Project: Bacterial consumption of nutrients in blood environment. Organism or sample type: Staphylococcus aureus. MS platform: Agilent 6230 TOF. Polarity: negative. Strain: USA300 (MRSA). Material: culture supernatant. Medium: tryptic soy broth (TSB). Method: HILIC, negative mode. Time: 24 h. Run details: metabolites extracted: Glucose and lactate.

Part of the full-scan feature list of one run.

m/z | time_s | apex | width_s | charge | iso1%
237.984 | 45 | 7.2e5 | 6 | 1 | 10
188.987 | 45 | 2.7e5 | 5 | 1 | 8
217.016 | 45 | 2.1e5 | 5 | 1 | 10
203.001 | 45 | 1.9e5 | 5 | 1 | 9
226.017 | 45 | 5.4e4 | 6 | - | -
293.048 | 45 | 4.9e4 | 4 | 1 | 18
187.006 | 46 | 7.7e5 | 5 | 1 | 9
112.937 | 46 | 1.0e5 | 6 | - | -
305.069 | 47 | 2.1e5 | 6 | 1 | 14
349.873 | 47 | 4.9e4 | 5 | - | -
126.952 | 48 | 1.4e6 | 7 | 1 | 3
124.983 | 48 | 1.2e5 | 8 | - | -
605.122 | 48 | 1.2e5 | 7 | 1 | 28
1047.955 | 48 | 6.9e4 | 10 | 1 | 25
170.942 | 48 | 4.9e4 | 7 | - | -
480.959 | 49 | 5.9e4 | 10 | 1 | 16
271.989 | 50 | 1.1e6 | 8 | 1 | 9
241.980 | 50 | 1.2e5 | 7 | 1 | 12
80.916 | 51 | 5.2e5 | 8 | - | -
78.918 | 51 | 5.2e5 | 8 | - | -
124.923 | 51 | 1.8e5 | 8 | - | -
126.921 | 51 | 1.8e5 | 7 | - | -
178.841 | 51 | 1.5e5 | 7 | 1 | 11
241.757 | 51 | 1.0e5 | 11 | 1 | 3
239.759 | 51 | 5.5e4 | 10 | - | -
257.974 | 52 | 3.5e5 | 4 | 1 | 8
227.972 | 52 | 3.4e5 | 4 | - | -
206.996 | 52 | 1.6e5 | 8 | 1 | 9
302.000 | 52 | 1.2e5 | 6 | 1 | 11
222.764 | 52 | 7.4e4 | 14 | - | -
224.761 | 52 | 5.9e4 | 14 | - | -
357.078 | 52 | 4.8e4 | 6 | 1 | 17
485.282 | 53 | 8.1e4 | 6 | 1 | 31
311.000 | 53 | 6.5e4 | 6 | - | -
303.885 | 55 | 9.2e4 | 9 | - | -
301.887 | 55 | 8.8e4 | 9 | - | -
445.733 | 55 | 4.8e4 | 11 | - | -
259.935 | 57 | 1.0e5 | 10 | - | -
369.007 | 60 | 5.8e4 | 9 | 1 | 16
209.807 | 61 | 6.3e4 | 7 | 1 | 12
207.811 | 61 | 5.3e4 | 6 | - | -
173.008 | 62 | 8.0e6 | 14 | 1 | 7
129.018 | 62 | 5.3e5 | 14 | 1 | 6
85.029 | 62 | 2.5e5 | 14 | 1 | 5
174.838 | 62 | 1.9e5 | 10 | - | -
176.833 | 62 | 8.0e4 | 9 | 1 | 10
114.999 | 62 | 5.6e4 | 11 | - | -
199.805 | 64 | 2.3e5 | 20 | 1 | 3
329.151 | 64 | 9.1e4 | 5 | 1 | 20
165.019 | 66 | 1.3e5 | 9 | - | -
258.097 | 67 | 1.5e5 | 5 | 1 | 14
200.092 | 67 | 1.2e5 | 6 | - | -
357.165 | 67 | 6.7e4 | 4 | - | -
165.054 | 68 | 1.4e6 | 4 | 1 | 10
201.031 | 68 | 1.2e6 | 4 | 1 | 11
244.082 | 68 | 3.0e5 | 4 | - | -
331.118 | 68 | 1.7e5 | 6 | - | -
565.120 | 68 | 1.6e5 | 5 | 1 | 30
535.110 | 68 | 1.3e5 | 5 | - | -
280.061 | 68 | 8.1e4 | 4 | - | -
297.133 | 68 | 7.2e4 | 4 | - | -
343.150 | 68 | 6.9e4 | 3 | - | -
270.090 | 68 | 6.5e4 | 5 | - | -
230.099 | 68 | 4.7e4 | 5 | - | -
167.047 | 69 | 1.7e6 | 4 | 1 | 7
131.070 | 69 | 1.7e6 | 4 | 1 | 7
373.124 | 69 | 1.8e5 | 4 | 1 | 21
595.130 | 69 | 1.3e5 | 5 | 1 | 31
263.149 | 69 | 8.9e4 | 4 | - | -
181.049 | 69 | 7.0e4 | 4 | - | -
217.028 | 69 | 6.6e4 | 4 | - | -
220.028 | 69 | 5.8e4 | 4 | - | -
177.075 | 69 | 5.4e4 | 3 | - | -
315.119 | 70 | 1.6e6 | 4 | 1 | 16
153.030 | 70 | 2.1e5 | 4 | - | -
145.013 | 70 | 1.9e5 | 5 | 1 | 6
631.246 | 70 | 1.1e5 | 4 | - | -
268.093 | 70 | 7.6e4 | 5 | - | -
140.996 | 70 | 6.7e4 | 3 | - | -
362.022 | 70 | 6.1e4 | 13 | - | -
185.003 | 70 | 5.0e4 | 5 | - | -
103.003 | 71 | 3.0e6 | 4 | 1 | 4
207.013 | 71 | 1.2e6 | 4 | - | -
59.014 | 71 | 5.1e5 | 4 | - | -
175.023 | 71 | 4.8e5 | 5 | - | -
306.118 | 71 | 3.3e5 | 3 | - | -
237.984 | 71 | 2.8e5 | 16 | - | -
216.051 | 71 | 2.2e5 | 6 | - | -
516.183 | 71 | 1.9e5 | 4 | 1 | 28
135.970 | 71 | 1.7e5 | 9 | - | -
340.103 | 71 | 1.6e5 | 4 | 1 | 21
168.980 | 71 | 1.2e5 | 14 | - | -
355.067 | 71 | 1.1e5 | 4 | - | -
152.994 | 71 | 1.1e5 | 4 | - | -
238.986 | 71 | 1.0e5 | 9 | - | -
138.970 | 71 | 8.5e4 | 8 | - | -
87.008 | 71 | 6.0e4 | 13 | - | -
313.057 | 71 | 5.8e4 | 4 | - | -
112.937 | 71 | 4.7e4 | 16 | - | -
117.019 | 72 | 1.7e6 | 5 | 1 | 5
238.084 | 72 | 8.0e5 | 4 | 1 | 12
202.107 | 72 | 3.1e5 | 4 | - | -
73.029 | 72 | 8.1e4 | 5 | - | -
405.028 | 73 | 1.6e5 | 4 | - | -
161.045 | 73 | 1.3e5 | 4 | - | -
359.061 | 73 | 1.0e5 | 4 | - | -
208.073 | 73 | 9.1e4 | 3 | - | -
224.068 | 73 | 8.7e4 | 4 | - | -
172.096 | 73 | 5.1e4 | 4 | - | -
191.019 | 74 | 1.9e7 | 11 | 1 | 8
111.008 | 74 | 1.3e5 | 11 | 1 | 6
504.148 | 74 | 8.1e4 | 12 | - | -
389.073 | 74 | 6.0e4 | 5 | - | -
833.270 | 75 | 5.8e4 | 4 | 1 | 46
608.159 | 75 | 4.9e4 | 6 | 1 | 28
416.131 | 76 | 4.9e5 | 17 | 1 | 20
646.257 | 76 | 1.4e5 | 5 | 1 | 35
210.053 | 76 | 1.3e5 | 6 | 1 | 18
174.074 | 76 | 1.1e5 | 8 | - | -
1108.044 | 76 | 9.1e4 | 9 | 1 | 30
203.017 | 76 | 8.3e4 | 9 | - | -
347.144 | 76 | 4.8e4 | 11 | - | -
89.024 | 77 | 5.1e6 | 7 | 1 | 4
125.000 | 77 | 3.6e6 | 6 | 1 | 4
179.055 | 77 | 8.2e5 | 8 | 1 | 9
135.029 | 77 | 5.9e5 | 10 | 1 | 6
134.864 | 77 | 4.1e5 | 5 | - | -
132.867 | 77 | 3.7e5 | 5 | - | -
133.013 | 77 | 2.1e5 | 9 | 1 | 6
147.029 | 77 | 2.0e5 | 10 | - | -
177.039 | 77 | 1.8e5 | 10 | - | -
136.862 | 77 | 1.4e5 | 5 | - | -
197.807 | 77 | 1.1e5 | 6 | - | -
196.037 | 77 | 1.1e5 | 10 | - | -
195.810 | 77 | 9.0e4 | 6 | - | -
213.015 | 77 | 6.4e4 | 8 | - | -
207.002 | 77 | 5.7e4 | 4 | - | -
199.804 | 77 | 5.3e4 | 10 | - | -
133.049 | 78 | 4.1e5 | 8 | 1 | 6
147.064 | 78 | 2.8e5 | 10 | 1 | 7
243.967 | 78 | 1.4e5 | 8 | 1 | 19
160.060 | 78 | 7.7e4 | 11 | - | -
187.041 | 79 | 2.2e6 | 8 | - | -
186.044 | 79 | 5.4e5 | 8 | - | -
183.041 | 79 | 2.2e5 | 10 | - | -
188.049 | 79 | 2.0e5 | 8 | - | -
185.040 | 79 | 1.0e5 | 10 | - | -
189.046 | 79 | 5.3e4 | 9 | - | -
119.034 | 80 | 4.9e5 | 10 | 1 | 5
188.951 | 80 | 1.5e5 | 9 | - | -
218.066 | 82 | 1.9e5 | 9 | 1 | 11
276.105 | 82 | 7.1e4 | 10 | - | -
174.039 | 83 | 1.5e5 | 15 | - | -
248.076 | 83 | 8.8e4 | 14 | - | -
204.050 | 83 | 5.2e4 | 18 | - | -
176.054 | 89 | 5.5e4 | 12 | - | -
155.010 | 90 | 2.1e5 | 17 | - | -
646.258 | 90 | 2.0e5 | 5 | 1 | 31
215.066 | 90 | 8.7e4 | 6 | - | -
369.044 | 90 | 5.3e4 | 6 | - | -
311.079 | 91 | 1.2e5 | 4 | - | -
175.035 | 91 | 7.6e4 | 12 | - | -
672.239 | 91 | 5.5e4 | 4 | - | -
277.095 | 92 | 6.7e5 | 5 | - | -
443.177 | 92 | 3.5e5 | 5 | 1 | 24
376.163 | 92 | 1.7e5 | 4 | - | -
404.147 | 92 | 1.4e5 | 3 | - | -
271.991 | 92 | 8.4e4 | 9 | - | -
550.224 | 92 | 7.5e4 | 5 | - | -
480.165 | 92 | 7.5e4 | 4 | - | -
370.161 | 93 | 2.2e6 | 4 | 1 | 20
483.245 | 93 | 1.2e6 | 3 | 1 | 28
469.230 | 93 | 1.1e6 | 4 | 1 | 26
241.118 | 93 | 3.8e5 | 3 | 1 | 13
355.065 | 93 | 3.2e5 | 4 | - | -
166.965 | 93 | 2.9e5 | 7 | 1 | 5
582.314 | 93 | 2.6e5 | 3 | - | -
339.095 | 93 | 2.2e5 | 3 | 1 | 16
168.980 | 93 | 2.2e5 | 8 | - | -
598.271 | 93 | 8.1e4 | 4 | - | -
238.985 | 93 | 7.3e4 | 13 | - | -
184.976 | 93 | 6.8e4 | 6 | - | -
377.157 | 93 | 6.2e4 | 8 | - | -
420.143 | 93 | 5.3e4 | 3 | - | -
257.077 | 94 | 6.3e6 | 4 | 1 | 12
128.034 | 94 | 4.6e6 | 5 | 1 | 6
164.011 | 94 | 2.6e6 | 8 | - | -
209.029 | 94 | 2.1e6 | 10 | 1 | 8
112.936 | 94 | 9.5e5 | 8 | - | -
166.008 | 94 | 8.6e5 | 9 | - | -
388.119 | 94 | 4.6e5 | 4 | - | -
223.045 | 94 | 3.2e5 | 12 | - | -
275.088 | 94 | 1.6e5 | 11 | - | -
242.026 | 94 | 1.6e5 | 5 | - | -
114.933 | 94 | 9.3e4 | 8 | - | -
167.007 | 94 | 8.1e4 | 5 | 1 | 13
144.029 | 94 | 7.6e4 | 5 | - | -
273.073 | 94 | 7.3e4 | 5 | - | -
473.157 | 94 | 6.7e4 | 6 | 1 | 29
136.990 | 94 | 6.1e4 | 6 | - | -
476.154 | 94 | 5.9e4 | 20 | - | -
197.013 | 94 | 5.6e4 | 8 | - | -
213.007 | 94 | 5.5e4 | 9 | - | -
356.146 | 95 | 2.3e6 | 5 | 1 | 19
455.214 | 95 | 1.9e6 | 4 | 1 | 24
487.186 | 95 | 8.3e5 | 4 | 1 | 25
226.011 | 95 | 7.8e5 | 6 | - | -
227.102 | 95 | 6.1e5 | 4 | 1 | 13
499.204 | 95 | 3.6e5 | 6 | 1 | 27
295.052 | 95 | 2.0e5 | 4 | 1 | 15
357.053 | 95 | 1.5e5 | 4 | - | -
554.282 | 95 | 1.4e5 | 4 | 1 | 32
374.155 | 95 | 1.1e5 | 5 | 1 | 21
362.147 | 95 | 7.9e4 | 6 | - | -
427.183 | 95 | 7.6e4 | 6 | 1 | 26
392.123 | 95 | 6.8e4 | 5 | - | -
586.255 | 95 | 6.5e4 | 4 | - | -
405.150 | 95 | 6.0e4 | 7 | - | -
431.177 | 95 | 5.7e4 | 4 | - | -
655.295 | 95 | 5.3e4 | 4 | - | -
263.079 | 96 | 1.2e6 | 5 | 1 | 14
325.080 | 96 | 7.0e5 | 4 | 1 | 12
135.029 | 96 | 5.0e5 | 6 | 1 | 6
341.049 | 96 | 4.4e5 | 4 | - | -
146.045 | 96 | 2.2e5 | 6 | 1 | 8
135.970 | 96 | 2.1e5 | 13 | - | -
363.139 | 96 | 1.9e5 | 4 | - | -
149.044 | 96 | 1.8e5 | 8 | 1 | 6
540.266 | 96 | 9.8e4 | 4 | - | -
182.021 | 96 | 9.6e4 | 5 | - | -
463.160 | 96 | 7.8e4 | 4 | 1 | 32
365.104 | 96 | 6.5e4 | 5 | - | -
343.046 | 96 | 5.3e4 | 6 | - | -
237.984 | 97 | 2.5e5 | 14 | - | -
597.180 | 97 | 2.2e5 | 5 | 1 | 26
348.132 | 97 | 1.8e5 | 5 | 1 | 18
525.161 | 97 | 1.5e5 | 4 | 1 | 25
419.067 | 97 | 1.4e5 | 7 | 1 | 14
454.123 | 97 | 9.7e4 | 8 | - | -
522.192 | 97 | 6.7e4 | 6 | - | -
157.008 | 97 | 6.1e4 | 6 | - | -
244.022 | 97 | 5.8e4 | 6 | - | -
134.891 | 98 | 5.1e5 | 11 | 1 | 10
307.006 | 98 | 4.5e5 | 7 | 1 | 8
426.104 | 98 | 1.5e5 | 5 | - | -
410.132 | 98 | 1.3e5 | 6 | 1 | 20
322.975 | 98 | 1.2e5 | 6 | 1 | 9
541.155 | 98 | 7.1e4 | 8 | 1 | 32
247.023 | 98 | 6.2e4 | 5 | - | -
257.939 | 98 | 4.9e4 | 12 | - | -
233.019 | 99 | 1.6e5 | 6 | - | -
210.913 | 99 | 7.6e4 | 6 | - | -
301.042 | 99 | 6.7e4 | 6 | - | -
178.840 | 99 | 5.5e4 | 7 | - | -
176.838 | 99 | 5.1e4 | 14 | - | -
96.969 | 100 | 3.6e5 | 10 | - | -
194.945 | 100 | 3.4e5 | 7 | - | -
61.988 | 100 | 2.7e5 | 14 | - | -
557.132 | 100 | 2.5e5 | 6 | 1 | 23
292.922 | 100 | 2.1e5 | 6 | - | -
261.064 | 100 | 7.5e4 | 8 | - | -
203.066 | 100 | 5.5e4 | 11 | - | -
132.945 | 101 | 5.0e5 | 9 | - | -
134.940 | 101 | 1.9e5 | 9 | - | -
453.031 | 101 | 9.2e4 | 6 | - | -
439.016 | 101 | 6.4e4 | 6 | - | -
459.156 | 101 | 6.2e4 | 14 | - | -
355.054 | 102 | 5.6e5 | 7 | 1 | 13
341.039 | 102 | 3.7e5 | 7 | 1 | 12
686.175 | 102 | 6.4e4 | 9 | 1 | 30
453.096 | 102 | 6.0e4 | 7 | - | -
484.098 | 102 | 5.8e4 | 8 | - | -
371.025 | 102 | 5.8e4 | 7 | 1 | 19
440.139 | 102 | 5.0e4 | 6 | - | -
477.210 | 102 | 4.7e4 | 7 | - | -
292.998 | 102 | 4.7e4 | 9 | - | -
958.972 | 103 | 5.8e4 | 36 | - | -
501.147 | 104 | 2.5e5 | 8 | 1 | 24
487.131 | 104 | 1.6e5 | 7 | 1 | 20
515.162 | 104 | 1.1e5 | 7 | 1 | 26
378.143 | 104 | 8.7e4 | 8 | - | -
379.028 | 104 | 7.8e4 | 4 | - | -
266.967 | 104 | 5.4e4 | 5 | - | -
243.061 | 105 | 9.4e5 | 9 | 1 | 12
369.069 | 105 | 2.8e5 | 5 | 1 | 14
168.989 | 105 | 2.3e5 | 5 | - | -
413.060 | 105 | 2.0e5 | 4 | - | -
427.076 | 105 | 1.8e5 | 4 | - | -
349.053 | 105 | 1.3e5 | 4 | - | -
586.235 | 105 | 4.8e4 | 7 | 1 | 35
498.149 | 105 | 4.8e4 | 6 | - | -
172.840 | 106 | 1.5e5 | 9 | - | -
174.838 | 106 | 1.3e5 | 11 | - | -
165.039 | 106 | 1.3e5 | 10 | - | -
588.198 | 106 | 9.6e4 | 8 | 1 | 30
572.219 | 106 | 6.0e4 | 7 | 1 | 29
386.118 | 106 | 5.4e4 | 7 | - | -
291.097 | 106 | 4.6e4 | 5 | - | -
267.073 | 106 | 4.6e4 | 7 | - | -
80.974 | 107 | 5.6e6 | 17 | 1 | 1
197.807 | 107 | 2.9e5 | 8 | 1 | 3
195.810 | 107 | 2.3e5 | 8 | - | -
334.116 | 107 | 2.0e5 | 7 | 1 | 20
168.835 | 107 | 1.6e5 | 4 | - | -
253.058 | 107 | 1.4e5 | 7 | - | -
417.161 | 107 | 8.8e4 | 4 | 1 | 24
185.021 | 107 | 5.6e4 | 15 | - | -
345.102 | 107 | 5.4e4 | 6 | - | -
498.218 | 107 | 5.2e4 | 5 | - | -
397.144 | 107 | 5.2e4 | 4 | - | -
235.048 | 108 | 1.4e6 | 6 | 1 | 11
179.055 | 108 | 1.1e6 | 7 | 1 | 7
955.972 | 108 | 8.3e5 | 46 | 1 | 20
199.071 | 108 | 6.7e5 | 5 | - | -
399.151 | 108 | 6.5e5 | 5 | 1 | 21
379.135 | 108 | 6.0e5 | 5 | 1 | 20
364.127 | 108 | 5.7e5 | 6 | 1 | 24
136.862 | 108 | 5.4e5 | 6 | - | -
359.118 | 108 | 2.3e5 | 5 | 1 | 18
215.032 | 108 | 2.0e5 | 5 | 1 | 7
217.081 | 108 | 1.0e5 | 7 | - | -
528.230 | 108 | 9.7e4 | 4 | 1 | 31
92.927 | 108 | 8.4e4 | 7 | - | -
171.830 | 108 | 7.0e4 | 7 | - | -
138.859 | 108 | 6.9e4 | 6 | - | -
200.078 | 108 | 6.8e4 | 5 | - | -
602.210 | 108 | 6.5e4 | 5 | 1 | 35
328.149 | 108 | 5.8e4 | 6 | - | -
94.924 | 108 | 5.6e4 | 6 | - | -
320.101 | 108 | 5.1e4 | 4 | - | -
255.056 | 108 | 4.8e4 | 6 | - | -
134.865 | 109 | 1.4e6 | 6 | - | -
132.867 | 109 | 1.3e6 | 6 | - | -
169.833 | 109 | 1.2e5 | 9 | - | -
167.835 | 109 | 8.5e4 | 8 | - | -
225.006 | 110 | 3.8e5 | 4 | - | -
305.024 | 110 | 3.1e5 | 3 | - | -
339.059 | 110 | 2.8e5 | 3 | - | -
445.005 | 110 | 2.4e5 | 3 | - | -
505.097 | 110 | 2.3e5 | 3 | - | -
166.974 | 110 | 2.2e5 | 6 | 1 | 4
473.000 | 110 | 1.7e5 | 3 | - | -
367.057 | 110 | 1.6e5 | 5 | - | -
257.031 | 110 | 1.4e5 | 4 | - | -
291.039 | 110 | 1.4e5 | 4 | - | -
311.055 | 110 | 1.3e5 | 3 | - | -
634.175 | 110 | 1.3e5 | 3 | 1 | 28
138.979 | 110 | 1.1e5 | 4 | - | -
813.255 | 110 | 1.0e5 | 4 | 1 | 39
110.975 | 110 | 8.2e4 | 4 | - | -
208.952 | 110 | 5.6e4 | 3 | - | -
563.101 | 110 | 5.4e4 | 3 | - | -
554.165 | 110 | 5.4e4 | 3 | - | -
440.134 | 110 | 5.4e4 | 5 | - | -
402.994 | 111 | 4.6e5 | 4 | 1 | 11
236.956 | 111 | 3.6e5 | 5 | - | -
319.043 | 111 | 3.4e5 | 4 | 1 | 10
297.049 | 111 | 2.5e5 | 6 | - | -
176.935 | 111 | 1.2e5 | 7 | - | -
347.039 | 111 | 1.1e5 | 7 | 1 | 14
468.138 | 111 | 1.1e5 | 7 | - | -
500.971 | 111 | 7.3e4 | 3 | - | -
1080.356 | 111 | 5.3e4 | 4 | - | -
264.951 | 112 | 2.0e5 | 11 | 1 | 4
395.026 | 112 | 1.4e5 | 5 | - | -
277.032 | 113 | 4.1e5 | 8 | 1 | 8
144.922 | 113 | 3.2e5 | 12 | 1 | 12
426.124 | 113 | 2.3e5 | 5 | 1 | 19
872.307 | 113 | 2.2e5 | 8 | 1 | 44
774.330 | 113 | 1.0e5 | 12 | 1 | 46
524.103 | 113 | 1.0e5 | 6 | - | -
397.066 | 113 | 6.4e4 | 9 | 1 | 19
375.010 | 114 | 4.8e4 | 8 | - | -
307.006 | 115 | 2.4e5 | 12 | 1 | 8
266.966 | 115 | 5.7e4 | 14 | - | -
327.059 | 116 | 4.6e5 | 10 | 1 | 11
425.036 | 116 | 3.1e5 | 10 | - | -
549.087 | 116 | 7.8e4 | 8 | - | -
229.082 | 116 | 7.8e4 | 9 | 1 | 13
195.049 | 116 | 6.2e4 | 7 | - | -
412.105 | 117 | 6.2e4 | 9 | - | -
112.936 | 118 | 1.9e5 | 15 | - | -
293.021 | 118 | 1.8e5 | 7 | - | -
453.198 | 118 | 1.6e5 | 9 | 1 | 24
196.894 | 118 | 5.7e4 | 14 | - | -
456.101 | 118 | 5.4e4 | 10 | - | -
551.176 | 119 | 1.4e6 | 10 | 1 | 25
907.403 | 119 | 7.9e4 | 7 | 1 | 46
1005.381 | 119 | 6.2e4 | 9 | 1 | 48
700.172 | 120 | 8.4e4 | 14 | 1 | 29
649.152 | 121 | 2.4e5 | 13 | 1 | 26
769.111 | 121 | 9.9e4 | 13 | 1 | 25
313.043 | 122 | 3.8e5 | 11 | 1 | 11
210.913 | 122 | 1.3e5 | 15 | - | -
867.087 | 122 | 5.7e4 | 15 | 1 | 25
411.020 | 123 | 5.2e5 | 13 | 1 | 10
508.997 | 125 | 5.7e4 | 12 | 1 | 12
294.926 | 133 | 2.0e5 | 38 | - | -
390.900 | 134 | 7.9e5 | 33 | 1 | 1
610.799 | 134 | 1.3e5 | 33 | - | -
